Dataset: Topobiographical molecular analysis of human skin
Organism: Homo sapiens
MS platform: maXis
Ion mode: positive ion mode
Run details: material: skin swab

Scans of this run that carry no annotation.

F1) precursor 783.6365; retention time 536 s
>20%: 365.1354; 366.1389; 780.5933; 781.0941; 781.5978
<20%: 117.0908; 173.1523; 233.1816; 772.5806; 782.0991

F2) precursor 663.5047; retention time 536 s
>20%: 309.2768; 327.0785; 383.1427; 384.1493; 439.2007; 440.2086; 551.3240; 607.3962; 608.3915; 661.5132

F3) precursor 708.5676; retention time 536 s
>20%: 365.1359; 366.1396
<20%: 327.0779; 383.1403; 384.1455; 439.2014; 440.2073; 495.2739; 663.4544; 664.4583

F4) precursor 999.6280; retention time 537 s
>20%: 337.1048; 338.1068
<20%: 176.1307; 309.2733; 339.1157; 376.1395; 496.2505; 685.4366; 686.4388; 687.4505

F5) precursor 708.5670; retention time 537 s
>20%: 365.1366; 366.1400
<20%: 367.1383; 383.1397; 439.2050; 440.2059; 495.2625; 551.3182; 663.4536; 664.4575

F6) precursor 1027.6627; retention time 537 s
>20%: 365.1365
<20%: 365.0555; 366.1400; 367.1445; 439.2036; 496.2702; 497.2806; 685.4373; 686.4464

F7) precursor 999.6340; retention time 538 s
>20%: 337.1041; 338.1078; 685.4358
<20%: 255.2180; 336.3368; 339.1133; 341.2698; 686.4349; 983.6539

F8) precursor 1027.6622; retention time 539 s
>20%: 365.1363
<20%: 361.1835; 366.1389; 367.1378; 495.2711; 664.4579; 665.4655; 685.4326; 686.4445

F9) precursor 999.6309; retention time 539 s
>20%: 337.1047; 338.1108
<20%: 123.0916; 339.1125; 573.3848; 685.4331; 686.4357; 687.4391; 727.4759; 836.6354

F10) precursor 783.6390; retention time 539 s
>20%: 365.1364; 780.5948; 781.0943; 781.5981; 782.0963
<20%: 115.1122; 117.0919; 173.1544; 233.1731; 366.1415

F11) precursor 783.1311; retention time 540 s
>20%: 173.1523; 365.1359; 780.5927; 781.0942; 781.5948
<20%: 117.0905; 231.1943; 269.7162; 311.2272; 366.1390

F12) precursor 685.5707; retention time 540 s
>20%: 157.1199; 365.1313; 496.2768; 497.2776; 552.3318; 553.3359; 609.3936; 664.4531; 665.4642; 677.4950

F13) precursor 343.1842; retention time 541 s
>20%: 163.0748
<20%: 105.0341; 106.0366; 107.9664; 164.0791; 205.0251; 296.2939; 310.1692; 340.3635; 341.2734

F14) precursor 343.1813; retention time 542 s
>20%: 105.0335; 163.0760
<20%: 106.0417; 164.0789; 165.0744; 224.1405; 293.2050; 309.1953; 341.2627

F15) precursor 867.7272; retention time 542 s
>20%: 115.1101; 117.0899; 137.1128; 173.1549; 174.1594; 175.1349; 231.1991; 366.1357; 865.2748; 865.6915

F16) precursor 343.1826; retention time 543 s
>20%: 105.0329; 163.0755; 164.0786
<20%: 106.0386; 107.0853; 131.0559; 163.0476; 257.0795; 326.0290; 341.2674

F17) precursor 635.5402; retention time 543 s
>20%: 115.1126; 175.1347; 215.1253; 231.1948; 427.3092; 626.9745; 627.4719; 627.9766; 633.4276; 633.5466

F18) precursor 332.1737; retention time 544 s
>20%: 105.0341; 149.0591
<20%: 106.0392; 129.1691; 147.1130; 150.0624; 207.1342; 209.1248; 295.1982; 315.2352

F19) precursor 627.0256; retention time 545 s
>20%: 115.1124; 117.0892; 173.1538; 231.1953; 233.1737; 269.7186; 298.7456; 299.2436; 423.3615; 625.4608

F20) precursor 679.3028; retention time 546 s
>20%: 337.1052; 365.1357; 366.1396
<20%: 283.2654; 338.1072; 383.1421; 663.4525; 676.6139; 677.4741

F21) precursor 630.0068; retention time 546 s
>20%: 115.1118; 117.0905; 173.1541; 231.1965; 233.1750; 243.1741; 626.9753; 627.4733; 627.9760; 628.4747

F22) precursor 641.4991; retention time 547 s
>20%: 637.9675; 638.4684; 638.9706
<20%: 115.1124; 173.1545; 214.1570; 272.6964; 629.4561; 629.9545; 639.4706

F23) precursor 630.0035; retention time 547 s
>20%: 115.1120; 173.1533; 231.1959; 233.1736; 269.7193; 298.7391; 626.9762; 627.4750; 627.9804
<20%: 289.2339

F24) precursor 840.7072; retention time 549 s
>20%: 227.2004; 228.2052
<20%: 165.1639; 199.1729; 200.1885; 239.0884; 255.2280; 285.1242; 563.3359; 830.0116

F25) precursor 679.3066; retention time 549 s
>20%: 337.1038; 365.1358; 366.1384
<20%: 283.2626; 327.0792; 338.1081; 367.1377

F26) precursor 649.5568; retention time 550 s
>20%: 337.1054
<20%: 255.2315; 338.1070; 366.1312; 641.4990; 645.9556; 646.9519; 647.4803

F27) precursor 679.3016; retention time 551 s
>20%: 337.1049; 365.1357; 366.1406
<20%: 338.1096; 367.1410; 677.6122

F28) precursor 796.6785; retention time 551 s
>20%: 227.1992
<20%: 166.0621; 185.1337; 214.1602; 228.2041; 272.1884; 365.1357; 485.8528; 580.9170; 682.9308

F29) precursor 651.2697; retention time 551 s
>20%: 337.1046; 338.1064
<20%: 323.2904; 361.2387; 615.4919; 627.4569; 648.4419; 648.9341; 649.4278; 649.5093

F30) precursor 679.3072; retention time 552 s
>20%: 337.1045; 365.1361; 366.1385
<20%: 283.2616; 338.1056; 367.1387; 663.4478

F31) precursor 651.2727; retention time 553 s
>20%: 337.1047
<20%: 117.0897; 233.1773; 338.1067; 339.1049; 365.1353; 371.2382; 379.2462; 648.5281; 649.5410

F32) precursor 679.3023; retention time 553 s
>20%: 337.1053; 365.1366; 366.1402
<20%: 283.2636; 338.1063; 676.6030; 677.6032

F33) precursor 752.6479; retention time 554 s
>20%: 227.2000
<20%: 199.1712; 228.2038; 255.2279; 273.1934; 281.2438; 283.2683; 293.7021; 487.5772; 750.6518

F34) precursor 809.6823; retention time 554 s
>20%: 115.1150; 173.1537; 175.1348; 283.2626; 365.1357; 366.1348
<20%: 173.1199; 227.1979; 255.2282; 807.6002

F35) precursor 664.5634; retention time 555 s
>20%: 173.1519; 337.1029; 356.7801; 365.1374; 405.3287; 655.9977; 656.4954; 656.9917; 661.4881; 662.5452

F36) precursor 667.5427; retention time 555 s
>20%: 664.5120; 665.0105; 665.5145; 666.0072
<20%: 115.1117; 117.0913; 311.2835; 365.1331; 429.2827; 656.0020

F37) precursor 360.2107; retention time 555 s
>20%: 105.0336; 163.0756
<20%: 164.0776

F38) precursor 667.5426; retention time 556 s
>20%: 664.5095; 665.0104; 665.5148; 666.0150
<20%: 115.1114; 173.1537; 655.9976; 656.4955; 657.0035; 658.4820

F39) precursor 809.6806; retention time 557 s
>20%: 173.1504; 283.2617; 365.1357
<20%: 117.0931; 233.1725; 255.2272; 337.1047; 366.1395; 802.1144; 807.5728

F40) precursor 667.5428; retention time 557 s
>20%: 664.5094; 665.0114; 665.5101
<20%: 117.0916; 173.1533; 269.7170; 365.1418; 655.9938; 656.4975; 666.0118

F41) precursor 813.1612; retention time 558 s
>20%: 115.1127; 173.1527; 231.1929; 365.1337; 366.1379; 809.6127; 810.1133; 810.6158; 811.1187
<20%: 283.2657

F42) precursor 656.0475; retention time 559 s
>20%: 115.1117; 173.1544; 231.1980; 233.1721; 269.7173; 272.1926; 299.2386; 337.1031; 338.1100; 379.2463

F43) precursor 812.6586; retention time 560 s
>20%: 365.1371; 366.1384; 809.6156; 810.1173; 810.6169
<20%: 173.1531; 231.1970; 283.2631; 499.3396; 811.1171

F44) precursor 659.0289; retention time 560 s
>20%: 173.1549; 231.1958; 233.1730; 243.1751; 655.9988; 656.4986; 656.9988; 657.4851
<20%: 174.1565; 270.2175

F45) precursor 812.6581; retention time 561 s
>20%: 173.1539; 365.1359; 809.6130; 810.1156; 810.6126
<20%: 115.1117; 366.1374; 499.3329; 809.6813; 811.1161

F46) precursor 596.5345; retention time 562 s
>20%: 195.1023; 277.1788; 295.1890; 296.1905; 411.3629
<20%: 151.1096; 278.1870; 279.1877; 593.5234; 594.5112

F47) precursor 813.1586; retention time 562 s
>20%: 809.6138; 810.1166; 810.6179; 811.1169
<20%: 115.1100; 173.1516; 231.1934; 233.1727; 365.1370; 366.1383

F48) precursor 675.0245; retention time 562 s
>20%: 337.1039; 365.1356
<20%: 255.2314; 283.2628; 309.2768; 366.1387; 670.9692; 671.4664; 672.4918; 673.4908

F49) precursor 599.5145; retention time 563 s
>20%: 411.3612; 412.3661
<20%: 107.0505; 195.0997; 261.1040; 279.2336; 295.1890; 317.1738; 365.1407; 413.3680

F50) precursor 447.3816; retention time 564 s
>20%: 149.0231; 150.0267; 167.0352; 365.1398
<20%: 107.9698; 108.8642; 141.1655; 168.0385; 218.9411; 366.1431

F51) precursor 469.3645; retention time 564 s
>20%: 156.1062; 165.0966; 199.1465; 214.9701; 217.0770; 221.1323; 239.1504; 329.1685; 330.1660; 341.8690

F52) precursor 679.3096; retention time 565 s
>20%: 337.1048; 365.1368; 366.1408
<20%: 233.0766; 255.2326; 283.2645; 338.1068; 339.1074; 367.1431; 677.4803

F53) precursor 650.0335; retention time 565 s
>20%: 337.1051; 338.1104
<20%: 115.0761; 117.0912; 173.1522; 231.2037; 339.1152; 356.7841; 411.3634; 646.5296

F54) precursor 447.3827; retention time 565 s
>20%: 149.0234; 167.0340
<20%: 121.0276; 141.1633; 150.0258; 168.0359; 307.1914; 365.1337

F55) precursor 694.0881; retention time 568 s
>20%: 173.1483; 231.1942; 353.0885; 381.1079; 527.4028; 679.4961; 685.0221; 685.5170; 691.5152; 692.4845

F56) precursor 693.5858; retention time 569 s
>20%: 115.1114; 117.0921; 173.1523; 175.1300; 231.1949; 381.1012; 685.0175; 685.5149; 686.0231; 690.5277

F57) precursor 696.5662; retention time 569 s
>20%: 693.5286; 694.0337; 694.5327; 695.0367
<20%: 115.1114; 117.0895; 175.1365; 231.1962; 685.0178; 685.9978

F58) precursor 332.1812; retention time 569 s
>20%: 105.0327; 149.0593
<20%: 106.0366; 107.9636; 125.0937; 135.0600; 149.1919; 150.0617; 211.1567; 249.8533

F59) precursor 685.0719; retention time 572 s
>20%: 173.1536; 175.1357; 231.1960; 233.1740; 269.7211; 270.2195; 298.7409; 327.7608; 366.1367; 683.1666

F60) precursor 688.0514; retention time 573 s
>20%: 115.1110; 173.1551; 231.1962; 233.1770; 269.7224; 298.7389; 685.0149; 685.5184; 686.0214; 686.5154

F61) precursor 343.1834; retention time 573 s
>20%: 105.0333; 163.0762
<20%: 107.9017; 107.9657; 141.1131; 151.9216; 164.0816; 261.2211; 327.2365; 340.3928

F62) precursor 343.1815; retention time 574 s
>20%: 105.0340; 163.0755
<20%: 106.0408; 107.9657; 164.0783; 341.2633

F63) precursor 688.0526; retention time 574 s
>20%: 173.1543; 231.1954; 233.1738; 289.2437; 298.7388; 327.7596; 685.0186; 685.5164; 686.0209; 686.5208

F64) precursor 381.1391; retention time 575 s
>20%: 106.9496; 157.0989; 226.9515; 236.1345; 243.9335; 255.2149; 334.3004; 337.1070; 364.3154; 379.1628

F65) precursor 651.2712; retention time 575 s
>20%: 337.1043; 338.1081
<20%: 147.1227; 184.8862; 186.1210; 289.2318; 309.2734; 338.1918; 339.1088; 617.5099

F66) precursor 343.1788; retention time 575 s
>20%: 105.0332; 163.0756
<20%: 106.0365; 163.1212; 164.0787; 181.9538; 221.1232

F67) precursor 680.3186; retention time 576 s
>20%: 337.1053; 365.1361
<20%: 173.1527; 338.1079; 366.1413; 367.1388; 677.6035; 678.5102

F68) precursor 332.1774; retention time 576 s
>20%: 105.0336; 149.0591
<20%: 106.0324; 107.0421; 113.0630; 123.9489; 148.9344; 150.0635; 165.9295; 179.1434

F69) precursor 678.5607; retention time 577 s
>20%: 337.1052; 365.1362
<20%: 338.1096; 366.1399

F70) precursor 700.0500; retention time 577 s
>20%: 696.0085; 696.5115; 697.0106; 698.4861
<20%: 173.1538; 301.7240; 309.2821; 687.9852; 697.5126; 698.0163

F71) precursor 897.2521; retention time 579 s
>20%: 97.1002; 115.1094; 117.0903; 173.1527; 175.1316; 185.1323; 247.8805; 487.3180; 610.4767; 895.1435

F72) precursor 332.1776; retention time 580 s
>20%: 105.0344; 149.0599
<20%: 77.9134; 106.0372; 107.9679; 129.9862; 148.9904; 150.0643; 213.1464; 297.2120

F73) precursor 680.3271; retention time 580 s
>20%: 337.1052; 365.1362; 366.1403
<20%: 283.2626; 338.1080; 367.1435

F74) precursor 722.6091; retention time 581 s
>20%: 173.1523; 283.2633; 381.1116; 719.5016; 719.6248; 719.9991; 720.2125; 720.5635; 720.6362; 720.8747

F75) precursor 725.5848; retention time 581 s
>20%: 115.1097; 381.1082; 722.5522; 723.0530; 723.5529; 725.5821
<20%: 174.1575; 371.2397; 411.3587; 722.3218

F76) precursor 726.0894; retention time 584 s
>20%: 173.1526; 722.5492; 723.0514; 723.5536; 724.0580
<20%: 115.1113; 117.0929; 381.1082; 714.5410; 724.5595

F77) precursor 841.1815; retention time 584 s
>20%: 173.1518; 838.6292; 839.1354; 839.6454
<20%: 117.0910; 157.1186; 365.1357; 830.6591; 838.7180; 839.5547

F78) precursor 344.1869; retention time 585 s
>20%: 105.0329; 163.0743
<20%: 106.0365; 129.9928; 142.9968; 164.0788; 176.9494; 291.2019; 309.2031; 342.2491

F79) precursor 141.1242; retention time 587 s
>20%: 112.0863
<20%: 97.0610; 113.0891; 118.9644; 121.0378

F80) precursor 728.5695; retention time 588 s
>20%: 725.0296; 725.5311; 726.0325
<20%: 173.1534; 726.5297; 727.0323

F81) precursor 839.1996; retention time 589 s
>20%: 115.1114; 117.0913; 173.1556; 174.1837; 231.1940; 233.1766; 243.9368; 309.2731; 835.5906; 835.7045

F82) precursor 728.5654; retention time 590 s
>20%: 725.0273; 725.5311; 726.0339; 726.5370
<20%: 115.1111; 173.1545; 214.1526; 243.1742; 717.0141; 727.0308

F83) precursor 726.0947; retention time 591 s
>20%: 722.5523; 723.0534; 723.5566
<20%: 115.1119; 117.0927; 173.1522; 231.1956; 714.5421; 724.0555; 724.5565

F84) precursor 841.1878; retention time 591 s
>20%: 173.1538; 838.6384; 839.1379; 839.6429
<20%: 111.1182; 115.1103; 117.0901; 226.9557; 231.1970; 298.7461

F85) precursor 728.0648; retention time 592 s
>20%: 725.0303; 725.5302; 726.0303; 726.5304
<20%: 115.1123; 173.1547; 301.2148; 337.1045; 724.0485; 724.5585

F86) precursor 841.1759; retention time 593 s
>20%: 173.1518; 838.6359; 839.1367; 839.6415
<20%: 115.1080; 117.0883; 231.1926; 289.2364; 429.2884; 838.2008
